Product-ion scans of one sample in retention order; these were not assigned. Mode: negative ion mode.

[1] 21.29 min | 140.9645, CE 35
ProductMz	RA
63.961	60
74.993	999
99.055	25

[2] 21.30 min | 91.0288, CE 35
ProductMz	RA
50.002	254
59.966	24
64.018	42
65.013	24
74.990	196
76.108	14
91.029	999

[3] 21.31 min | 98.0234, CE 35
ProductMz	RA
66.009	20
68.024	22
70.029	45
72.940	14
73.100	20
73.951	17
80.013	22
80.024	39
98.024	999

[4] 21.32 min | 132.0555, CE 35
ProductMz	RA
50.002	32
58.028	26
64.018	62
65.013	161
67.029	634
74.993	182
77.013	34
81.045	218
90.017	26
91.029	999
105.020	20
105.045	309
132.056	822

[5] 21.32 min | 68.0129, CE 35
ProductMz	RA
50.002	372
65.997	31
68.013	999

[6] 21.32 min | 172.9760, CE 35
ProductMz	RA
65.013	78
67.029	34
74.993	481
81.045	24
90.970	66
91.029	62
105.045	30
106.040	42
119.024	63
130.040	24
132.056	111
132.983	999
133.984	30
146.035	135
146.071	34
154.947	43
154.959	218
172.976	870

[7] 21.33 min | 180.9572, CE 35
ProductMz	RA
61.941	24
65.085	21
74.993	999
82.040	46
86.998	27
140.965	441
158.975	119
180.958	45

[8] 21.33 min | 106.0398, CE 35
ProductMz	RA
54.014	5
64.018	112
64.884	5
65.013	159
79.029	6
106.040	999

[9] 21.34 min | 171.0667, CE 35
ProductMz	RA
65.013	397
74.992	27
81.045	82
89.013	236
91.029	20
103.029	37
105.045	276
106.040	91
117.045	42
118.040	27
127.075	60
129.045	115
130.040	211
142.029	23
144.019	53
144.056	404
156.043	31
171.067	999

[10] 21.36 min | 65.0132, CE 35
ProductMz	RA
64.005	26
65.013	999

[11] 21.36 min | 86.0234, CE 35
ProductMz	RA
58.029	30
71.958	35
79.031	34
86.023	999

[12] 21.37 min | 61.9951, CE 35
ProductMz	RA
60.992	9
61.987	999
61.995	563

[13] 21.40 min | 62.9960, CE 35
ProductMz	RA
60.992	7
62.996	999

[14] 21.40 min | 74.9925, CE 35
ProductMz	RA
74.993	999

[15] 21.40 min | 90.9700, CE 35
ProductMz	RA
50.002	100
61.885	8
64.005	10
64.018	22
73.073	8
73.083	9
74.990	123
90.970	999

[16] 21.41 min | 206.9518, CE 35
ProductMz	RA
74.993	10
132.983	70
188.941	7
206.952	999

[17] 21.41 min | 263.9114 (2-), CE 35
ProductMz	RA
202.947	224
215.937	639
216.438	176
224.943	986
224.954	254
225.442	501
228.927	298
237.932	999
238.433	306
246.937	224
250.910	256
250.922	676
251.423	282
259.428	318
259.927	471
260.428	181
263.912	332
272.917	296

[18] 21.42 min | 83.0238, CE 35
ProductMz	RA
65.013	20
65.997	5
68.000	6
83.024	999

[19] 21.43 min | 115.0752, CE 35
ProductMz	RA
58.029	47
71.013	74
71.049	199
73.039	231
74.993	555
86.978	54
89.013	87
100.117	40
109.995	39
115.075	999

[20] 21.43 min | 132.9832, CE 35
ProductMz	RA
64.018	5
65.013	27
67.029	6
74.993	90
82.040	9
91.029	27
93.000	17
105.045	6
106.040	26
132.983	999

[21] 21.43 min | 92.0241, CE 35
ProductMz	RA
50.002	86
65.013	999
92.024	599

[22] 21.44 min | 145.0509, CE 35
ProductMz	RA
64.018	70
65.013	100
69.984	26
73.060	35
77.013	86
90.008	33
91.029	54
101.059	32
118.040	999
145.051	415

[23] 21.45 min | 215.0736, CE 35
ProductMz	RA
65.957	104
66.965	206
74.993	18
92.049	27
93.053	35
132.983	31
138.039	25
142.996	34
144.000	42
144.008	42
147.100	90
148.961	113
149.116	119
158.008	18
159.011	19
174.940	32
192.951	25
215.074	999

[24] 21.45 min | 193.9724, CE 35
ProductMz	RA
53.916	15
71.005	13
82.040	14
103.870	14
127.067	18
131.146	14
136.939	17
151.842	14
167.035	16
189.956	13
191.975	23
193.973	999

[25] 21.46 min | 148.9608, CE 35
ProductMz	RA
65.013	19
65.997	15
74.993	575
75.993	12
82.040	12
106.040	55
107.024	13
122.035	14
148.961	999

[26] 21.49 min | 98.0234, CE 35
ProductMz	RA
56.031	14
66.009	26
68.024	18
68.964	16
70.029	21
80.013	27
80.024	34
96.080	18
98.024	999

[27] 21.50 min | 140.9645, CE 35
ProductMz	RA
63.961	49
74.993	999
99.055	37
140.965	24

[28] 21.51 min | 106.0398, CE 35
ProductMz	RA
64.018	112
65.013	165
79.029	9
106.040	999

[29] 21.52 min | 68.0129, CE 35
ProductMz	RA
50.002	351
65.997	33
68.013	999

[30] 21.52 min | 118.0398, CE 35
ProductMz	RA
50.002	52
54.931	40
59.943	37
61.891	37
63.915	41
64.018	344
65.013	289
67.029	47
72.036	40
77.013	248
91.029	395
94.992	286
100.925	77
104.029	41
118.040	999

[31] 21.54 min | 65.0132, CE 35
ProductMz	RA
64.005	25
65.013	999

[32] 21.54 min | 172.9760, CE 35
ProductMz	RA
65.013	90
67.029	38
74.993	436
81.044	26
90.970	78
91.029	64
105.045	26
106.040	49
119.024	66
130.040	31
131.035	29
132.056	119
132.983	999
146.035	131
146.072	44
154.947	48
154.959	214
172.976	839

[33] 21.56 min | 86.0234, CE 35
ProductMz	RA
50.130	30
59.661	27
62.654	33
63.192	28
63.838	29
63.920	28
68.013	39
86.024	999

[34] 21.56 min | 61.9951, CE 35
ProductMz	RA
60.992	10
61.987	999
61.995	547

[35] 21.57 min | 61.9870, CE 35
ProductMz	RA
60.992	10
61.987	999
61.995	561

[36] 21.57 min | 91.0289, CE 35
ProductMz	RA
50.002	218
54.989	11
59.966	16
64.018	37
65.013	24
74.990	216
84.921	11
91.029	999

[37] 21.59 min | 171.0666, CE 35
ProductMz	RA
65.013	348
74.993	18
79.029	32
81.044	80
89.013	242
102.008	22
105.045	219
106.040	75
117.045	46
118.040	22
127.075	46
129.032	20
129.045	79
130.040	190
144.019	47
144.056	414
171.067	999

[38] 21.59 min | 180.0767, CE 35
ProductMz	RA
58.029	97
63.952	57
65.013	72
74.993	999
75.993	73
81.045	69
82.040	111
95.024	86
97.040	112
98.933	56
109.040	134
126.877	62
137.035	66
138.066	166
140.965	332
153.030	57
158.975	136
180.078	61

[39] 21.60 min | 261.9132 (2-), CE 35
ProductMz	RA
60.992	161
74.993	275
215.937	111
216.437	84
222.943	82
224.942	189
231.949	234
235.932	288
236.433	232
244.939	278
245.439	113
248.922	148
257.929	999
258.429	417
261.913	683
270.918	415
271.419	202
428.886	143

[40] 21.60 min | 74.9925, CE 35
ProductMz	RA
74.993	999

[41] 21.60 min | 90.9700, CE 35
ProductMz	RA
50.002	141
64.018	31
67.056	8
69.033	9
70.071	10
73.057	8
74.990	107
90.970	999

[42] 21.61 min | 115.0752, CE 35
ProductMz	RA
64.018	51
65.013	60
69.982	48
71.013	85
71.049	92
73.039	319
74.993	614
89.013	87
115.075	999

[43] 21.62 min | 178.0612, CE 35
ProductMz	RA
61.987	410
65.013	507
65.997	359
68.013	353
82.040	803
95.024	385
97.039	430
106.040	338
109.039	679
119.024	622
121.040	342
135.056	320
136.051	583
137.035	750
148.050	347
151.050	663
160.051	440
178.062	999

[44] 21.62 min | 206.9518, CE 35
ProductMz	RA
74.992	11
132.983	60
148.961	6
206.952	999

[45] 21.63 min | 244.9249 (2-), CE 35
ProductMz	RA
63.804	222
66.449	230
74.993	999
196.957	256
209.448	624
209.947	688
218.946	564
219.447	245
227.951	551
228.452	370
231.943	312
240.940	986
241.442	565
253.930	460
254.432	472
266.921	218
275.926	236
354.933	216

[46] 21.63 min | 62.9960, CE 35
ProductMz	RA
60.992	5
62.996	999

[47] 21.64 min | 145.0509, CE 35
ProductMz	RA
64.018	42
65.013	59
72.968	28
73.079	28
77.013	107
83.049	24
91.029	36
104.024	45
105.032	46
118.040	999
145.051	473

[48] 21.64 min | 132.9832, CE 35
ProductMz	RA
65.013	29
67.029	11
74.993	71
82.040	8
91.029	29
93.000	16
105.045	5
106.040	28
132.983	999

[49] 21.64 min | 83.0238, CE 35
ProductMz	RA
65.013	17
65.997	5
68.000	7
83.024	999

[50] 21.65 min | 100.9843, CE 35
ProductMz	RA
56.995	341
58.029	999
60.992	206
74.993	895

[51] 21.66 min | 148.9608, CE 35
ProductMz	RA
65.997	12
74.993	579
106.040	56
122.035	14
148.961	999

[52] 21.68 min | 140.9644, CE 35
ProductMz	RA
63.961	38
74.993	999
99.055	32

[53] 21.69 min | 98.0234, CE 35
ProductMz	RA
63.908	14
66.009	43
70.029	45
80.013	21
80.024	44
82.938	15
98.024	999

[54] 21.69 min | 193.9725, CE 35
ProductMz	RA
55.086	13
58.028	14
81.044	14
133.122	13
136.939	20
191.975	33
193.972	999

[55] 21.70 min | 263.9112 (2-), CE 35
ProductMz	RA
202.947	258
215.937	725
216.437	220
224.942	999
224.954	222
225.443	287
228.927	338
237.932	856
238.432	554
246.937	261
250.910	249
250.923	878
251.422	211
259.427	379
259.927	646
260.427	181
263.912	350
272.917	196

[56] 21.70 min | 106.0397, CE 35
ProductMz	RA
64.018	103
65.013	164
79.029	8
106.040	999

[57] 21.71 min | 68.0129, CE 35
ProductMz	RA
50.002	373
65.997	29
68.013	999

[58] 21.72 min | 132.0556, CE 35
ProductMz	RA
50.002	33
59.013	25
64.018	50
65.013	142
67.029	663
74.993	143
77.013	23
81.045	215
90.017	28
90.034	35
91.029	999
93.000	21
105.045	296
106.040	22
132.056	930

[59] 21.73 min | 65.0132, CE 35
ProductMz	RA
64.006	23
65.013	999

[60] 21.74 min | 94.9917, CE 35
ProductMz	RA
68.013	27
76.969	999
94.992	716

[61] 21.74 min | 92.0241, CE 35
ProductMz	RA
50.002	75
65.013	999
92.024	601

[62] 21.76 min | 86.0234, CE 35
ProductMz	RA
62.628	33
65.899	35
68.013	42
69.429	30
79.308	33
84.167	34
86.024	999

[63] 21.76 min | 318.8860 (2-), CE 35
ProductMz	RA
217.247	655
244.933	583
253.950	239
257.923	508
257.938	211
266.927	521
266.941	999
270.913	388
270.929	264
271.413	246
279.916	575
280.417	285
283.903	426
288.935	209
292.907	516
292.920	545
293.407	270
310.929	316

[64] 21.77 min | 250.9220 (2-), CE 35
ProductMz	RA
74.993	240
202.947	287
215.937	403
216.437	154
224.454	209
224.942	845
224.953	263
225.443	204
228.927	163
232.953	190
237.920	148
237.932	691
238.433	269
250.922	309
259.927	195
268.965	981
276.943	999
294.953	218

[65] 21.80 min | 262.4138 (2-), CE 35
ProductMz	RA
60.992	202
74.992	476
225.443	199
235.933	197
236.434	360
236.922	316
236.933	188
245.440	211
249.423	242
249.911	394
249.924	226
257.929	772
258.430	999
258.929	802
262.414	795
270.919	528
271.418	548
271.918	379

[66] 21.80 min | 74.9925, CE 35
ProductMz	RA
74.993	999

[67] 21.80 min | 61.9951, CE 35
ProductMz	RA
60.992	8
61.987	999
61.995	572

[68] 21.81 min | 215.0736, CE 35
ProductMz	RA
65.957	106
66.965	213
74.993	23
92.049	25
93.053	41
132.984	26
138.038	27
142.996	33
144.000	49
144.008	48
147.100	83
148.961	140
149.116	134
158.007	16
159.011	24
174.940	33
192.951	20
215.074	999

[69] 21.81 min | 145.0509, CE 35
ProductMz	RA
64.018	50
65.013	66
70.004	24
77.013	125
92.024	23
100.925	35
103.033	20
104.024	45
104.080	21
105.032	36
118.040	999
130.027	22
145.051	550

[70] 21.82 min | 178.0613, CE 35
ProductMz	RA
61.987	389
65.013	669
65.997	487
68.013	357
81.045	506
82.040	880
106.040	404
107.024	486
109.040	777
119.024	735
133.040	343
135.055	539
136.051	999
138.043	362
148.051	369
151.050	945
151.062	468
178.061	972

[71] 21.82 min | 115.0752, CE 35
ProductMz	RA
64.018	47
65.013	61
65.040	39
71.013	46
71.049	146
73.040	364
74.993	363
82.019	35
86.891	35
88.018	42
89.013	66
115.075	999

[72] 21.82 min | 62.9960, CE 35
ProductMz	RA
60.992	6
62.996	999

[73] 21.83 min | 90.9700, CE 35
ProductMz	RA
50.002	113
59.966	9
64.018	31
67.005	8
74.990	106
90.970	999

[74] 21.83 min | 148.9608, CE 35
ProductMz	RA
65.997	16
74.993	610
75.993	23
106.040	51
122.035	13
148.961	999

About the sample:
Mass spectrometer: Q Exactive
Study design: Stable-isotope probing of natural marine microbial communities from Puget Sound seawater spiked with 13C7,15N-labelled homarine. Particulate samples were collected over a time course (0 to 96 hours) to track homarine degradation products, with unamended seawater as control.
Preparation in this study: Particulate cells on PVDF filters extracted by mechanical and chemical disruption; ZIC-pHILIC column, polarity switching, Q Exactive HF-X Orbitrap, DDA, 60,000 resolution, m/z 60-900.
Run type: pooled QC
Method: HILIC negative mode DDA
This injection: material: Marine particulate matter
Dataset: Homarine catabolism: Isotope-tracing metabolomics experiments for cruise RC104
